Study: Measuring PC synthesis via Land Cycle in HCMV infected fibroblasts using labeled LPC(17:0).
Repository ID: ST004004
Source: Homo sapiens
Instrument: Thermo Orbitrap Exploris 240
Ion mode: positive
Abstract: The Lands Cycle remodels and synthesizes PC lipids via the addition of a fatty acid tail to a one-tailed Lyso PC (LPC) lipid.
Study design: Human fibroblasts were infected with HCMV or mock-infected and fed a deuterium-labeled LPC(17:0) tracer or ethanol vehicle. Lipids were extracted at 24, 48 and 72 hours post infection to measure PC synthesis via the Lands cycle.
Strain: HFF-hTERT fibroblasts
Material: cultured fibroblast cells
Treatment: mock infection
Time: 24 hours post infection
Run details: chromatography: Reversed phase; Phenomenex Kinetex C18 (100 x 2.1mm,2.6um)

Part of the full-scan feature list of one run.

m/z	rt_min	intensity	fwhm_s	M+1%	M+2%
1037.9288	13.56	1.3e5	10	-	-
1129.3147	13.56	1.2e5	4	155	-
769.6839	13.56	6.0e4	5	-	-
848.8184	13.56	5.9e4	8	70	-
896.8416	13.57	2.8e5	4	71	25
1401.2091	13.57	1.7e5	19	91	-
1056.9667	13.57	1.7e5	7	78	27
980.9357	13.57	1.4e5	4	80	-
1131.3128	13.57	7.4e4	3	-	-
1121.0194	13.57	7.3e4	13	84	-
972.8732	13.58	3.1e5	9	64	26
948.8942	13.58	1.3e5	7	63	-
976.9620	13.58	1.0e5	7	61	-
802.7427	13.58	9.6e4	5	-	-
977.8284	13.58	7.6e4	7	50	-
1036.9255	13.60	1.7e5	11	-	-
892.8677	13.60	1.1e5	6	71	-
1024.9256	13.60	6.6e4	7	-	-
1082.9831	13.61	7.2e4	10	106	-
1006.9513	13.62	6.2e5	5	84	30
927.8122	13.62	3.5e5	5	73	19
992.9357	13.62	1.4e5	5	60	-
623.5759	13.62	1.4e5	7	49	-
964.9043	13.62	9.0e4	5	83	-
731.6671	13.64	2.7e5	5	47	-
810.8058	13.64	1.6e5	4	77	-
999.8922	13.64	1.3e5	8	39	-
904.8323	13.64	1.2e5	30	-	-
726.7115	13.64	1.1e5	4	56	-
1407.1670	13.64	6.0e4	17	-	-
974.9098	13.65	2.3e5	7	70	-
918.8833	13.65	1.1e5	7	60	-
862.8571	13.65	9.6e4	6	80	-
1062.9414	13.65	7.9e4	7	89	-
649.5914	13.67	1.9e5	7	49	-
825.6697	13.67	1.5e5	4	69	-
1059.0036	13.67	1.2e5	6	69	-
1002.9774	13.67	8.2e4	6	57	-
990.9565	13.67	6.7e4	3	-	-
794.7739	13.68	6.0e5	5	50	14
773.6563	13.68	5.2e5	5	64	19
1492.3772	13.68	4.5e5	4	104	63
953.8283	13.68	3.7e5	6	67	25
1487.4222	13.68	3.2e5	3	98	58
1012.9245	13.68	3.1e5	10	73	-
779.7373	13.68	2.8e5	4	56	-
1403.2215	13.68	1.9e5	13	70	35
808.7895	13.68	1.9e5	5	57	-
1018.9508	13.68	1.9e5	5	56	-
1097.0197	13.68	1.5e5	9	74	-
990.9200	13.68	1.3e5	5	71	-
834.8052	13.68	1.2e5	5	81	-
1147.9596	13.68	1.1e5	4	85	-
735.7006	13.68	1.1e5	4	-	-
842.6601	13.68	9.3e4	3	-	-
766.7428	13.68	8.6e4	4	-	-
828.7583	13.68	5.9e4	4	-	-
1487.3144	13.68	5.8e4	17	96	-
1004.9351	13.68	5.7e4	4	-	-
998.8889	13.69	1.7e5	8	-	-
1017.8810	13.69	6.3e4	12	91	-
1165.8254	13.71	7.2e4	4	100	-
1000.9251	13.72	8.3e4	8	75	-
936.8938	13.73	2.7e5	5	58	-
1020.9880	13.73	1.3e5	5	75	-
799.6720	13.75	9.2e4	5	67	-
1024.9046	13.75	7.0e4	8	61	-
862.8362	13.76	6.5e5	5	66	19
783.6980	13.76	5.2e5	6	65	16
848.8205	13.76	1.0e5	6	66	-
820.7897	13.76	7.5e4	6	70	-
805.7535	13.76	6.4e4	3	-	-
974.8887	13.78	2.2e5	7	63	31
1058.9826	13.78	1.0e5	7	76	-
967.8657	13.79	1.6e5	6	79	40
979.8461	13.79	6.2e4	11	-	-
1047.0038	13.80	4.5e5	7	88	30
1032.9880	13.80	9.2e4	7	78	-
854.7735	13.80	8.3e4	5	83	-
1123.0352	13.80	8.1e4	9	89	-
938.8662	13.80	7.1e4	3	-	-
1004.9570	13.80	6.0e4	6	81	-
1038.9409	13.82	1.6e5	8	69	-
936.8724	13.82	6.9e4	8	-	-
993.8806	13.84	3.4e5	6	54	20
1059.0042	13.84	1.6e5	6	76	24
1429.2402	13.84	1.2e5	18	-	-
1009.8547	13.84	9.9e4	5	60	-
1030.9722	13.84	9.7e4	6	64	-
1202.8334	13.86	8.6e4	3	98	-
759.6983	13.87	7.5e4	3	-	-
766.7428	13.88	2.9e5	5	55	17
771.6981	13.88	2.8e5	5	53	18
850.8363	13.88	2.6e5	5	66	25
804.7584	13.88	1.1e5	4	42	-
1014.9412	13.90	3.4e5	8	79	30
1099.0356	13.90	2.1e5	8	75	30
1000.9045	13.90	1.7e5	7	68	33
1019.8966	13.90	9.5e4	7	98	-
1084.9987	13.90	8.7e4	5	64	-
1085.0208	13.90	6.1e4	7	-	-
1064.9570	13.90	5.5e4	10	87	-
277.1797	13.91	7.2e4	146	-	-
929.8281	13.95	8.3e4	5	-	-
924.8726	13.97	2.1e5	5	68	28
920.8990	13.97	1.5e5	6	68	-
1008.9671	13.97	1.3e5	5	97	-
925.8544	13.97	6.3e4	6	90	-
209.1172	13.98	6.2e5	202	-	-
1004.9932	13.98	1.3e5	6	73	-
1430.2436	13.98	1.2e5	22	85	71
976.9255	13.98	8.0e4	7	58	-
1240.3444	13.99	1.3e5	3	91	-
425.1742	13.99	1.1e5	366	-	-
1061.0198	13.99	6.0e4	4	-	-
950.8887	14.01	6.0e5	5	73	26
1034.9826	14.01	2.9e5	5	84	34
955.8442	14.01	1.6e5	5	57	-
1020.9664	14.01	6.2e4	4	81	-
1087.0354	14.01	5.8e4	7	72	-
946.9149	14.02	1.8e5	6	76	22
1002.9410	14.02	1.1e5	8	63	28
1031.0087	14.04	1.3e5	7	82	36
951.8702	14.04	9.0e4	5	65	-
976.9044	14.05	2.4e5	5	65	31
786.5997	14.05	7.3e4	7	-	-
759.6981	14.06	7.3e5	5	62	18
838.8363	14.06	6.3e5	5	67	19
754.7427	14.06	4.4e5	4	64	14
1060.9983	14.06	1.2e5	5	88	-
824.8219	14.06	9.9e4	5	-	-
796.7898	14.06	9.1e4	3	-	-
775.6722	14.08	1.0e5	5	68	-
1523.4273	14.08	7.6e4	3	-	-
972.9302	14.08	5.9e4	6	-	-
850.8362	14.09	3.4e5	5	61	22
801.6876	14.09	3.0e5	4	50	-
822.8052	14.09	2.3e5	4	72	-
1040.9561	14.09	1.3e5	12	90	-
807.7693	14.09	1.3e5	7	64	-
836.8206	14.09	1.1e5	5	68	-
1125.0509	14.09	7.2e4	12	79	-
964.9257	14.10	1.8e5	5	61	23
1049.0193	14.10	8.5e4	5	84	-
962.9095	14.13	8.0e4	32	-	-
1277.3529	14.13	6.8e4	4	170	-
995.8964	14.15	9.9e4	5	56	-
1066.9730	14.15	7.1e4	7	80	-
1075.0357	14.16	2.5e5	7	67	33
990.9413	14.17	4.0e5	7	76	27
806.7739	14.17	7.8e4	5	-	-
1002.9202	14.17	6.8e4	8	82	-
1016.9567	14.20	2.9e5	7	71	28
1101.0510	14.20	1.7e5	7	90	32
1457.2709	14.20	8.5e4	21	95	-
1021.9123	14.21	7.0e4	7	75	-
1042.9726	14.24	8.7e4	11	92	35
1313.8637	14.24	6.0e4	3	155	-
1028.9356	14.26	6.1e4	7	76	-
1127.0669	14.26	6.1e4	7	73	-
799.7292	14.27	6.6e4	9	74	-
794.7740	14.30	6.0e4	7	-	-
878.8673	14.30	5.7e4	9	78	-
1459.2828	14.31	6.6e4	18	92	-
948.9304	14.32	8.9e4	6	59	-
1033.0244	14.32	8.0e4	6	66	-
978.9200	14.38	9.5e4	5	58	-
1351.3720	14.38	9.0e4	4	139	-
975.9493	14.38	6.8e4	5	-	-
1059.0402	14.38	6.1e4	5	69	-
1063.0144	14.38	6.0e4	5	-	-
974.9462	14.39	6.7e4	6	-	-
1004.9357	14.42	8.6e4	5	69	-
904.8322	14.45	9.7e4	69	-	-
1281.0521	14.46	4.6e5	5	105	45
1365.1463	14.46	2.4e5	4	85	56
1286.0071	14.46	1.4e5	4	93	42
1352.1344	14.46	9.1e4	3	-	-
992.9568	14.46	5.9e4	4	70	-
852.8519	14.46	5.7e4	4	-	-
866.8675	14.47	3.2e5	5	71	25
787.7293	14.47	2.9e5	5	64	13
782.7741	14.47	2.6e5	5	41	-
369.3515	14.47	2.6e5	6	-	-
370.3548	14.47	1.1e5	4	-	-
1018.9724	14.47	8.3e4	7	53	-
1388.3818	14.49	5.8e4	4	172	-
808.7896	14.50	1.0e5	4	67	-
892.8831	14.50	9.0e4	5	80	-
813.7448	14.50	6.5e4	5	-	-
1044.9879	14.54	6.9e4	7	60	-
1427.8894	14.60	6.8e4	4	54	-
441.2977	14.68	6.8e4	135	-	-
1263.1870	14.72	1.3e5	6	101	51
1007.9542	14.73	8.5e4	4	-	-
1006.9511	14.73	6.9e4	5	-	-
1032.9666	14.78	1.2e5	5	60	30
1117.0613	14.79	6.6e4	4	75	-
1499.4085	14.80	5.8e4	3	140	-
1538.9167	14.90	6.9e4	3	-	-
